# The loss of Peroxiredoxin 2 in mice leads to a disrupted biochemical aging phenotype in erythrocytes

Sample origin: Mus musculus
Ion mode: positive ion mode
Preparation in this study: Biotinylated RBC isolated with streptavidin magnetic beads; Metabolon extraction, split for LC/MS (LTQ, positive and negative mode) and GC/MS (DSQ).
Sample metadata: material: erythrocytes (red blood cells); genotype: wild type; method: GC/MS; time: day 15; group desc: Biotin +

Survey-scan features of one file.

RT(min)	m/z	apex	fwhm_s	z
15.30	279.7	6.4e4	2	-
15.31	265.1	1.6e5	5	-
15.31	223.1	7.2e4	2	-
15.31	194.1	1.0e5	2	-
15.31	429.4	8.1e4	1	-
15.31	190.2	7.0e4	2	-
15.31	146.1	8.9e4	4	-
15.32	192.2	1.6e5	3	-
15.32	326.1	1.1e5	1	-
15.33	221.2	1.7e5	3	-
15.33	218.9	8.0e4	1	-
15.33	132.5	7.3e4	1	-
15.33	299.1	6.5e4	1	-
15.34	430.2	1.1e5	2	-
15.34	415.1	1.1e5	3	-
15.34	268.1	7.7e4	7	-
15.34	203.7	6.5e4	3	-
15.34	72.5	2.4e5	2	-
15.34	249.1	1.1e5	3	-
15.35	81.3	7.8e4	2	-
15.35	68.9	6.3e4	2	-
15.35	205.4	1.8e5	6	-
15.35	340.1	1.0e5	2	-
15.35	328.0	8.6e4	4	-
15.35	219.1	7.5e4	2	-
15.35	96.9	7.3e4	2	-
15.36	284.1	8.5e4	1	-
15.36	117.1	7.9e4	1	-
15.36	146.4	1.3e5	3	-
15.36	324.8	1.2e5	2	-
15.36	195.1	8.1e4	2	-
15.36	204.3	7.7e4	3	-
15.36	103.0	7.9e4	5	-
15.37	204.9	1.4e5	6	-
15.37	249.1	9.1e4	5	-
15.38	77.0	7.4e4	4	-
15.39	280.1	1.0e5	11	-
15.39	118.8	9.5e4	2	-
15.39	130.8	8.7e4	2	-
15.39	279.4	6.3e4	2	-
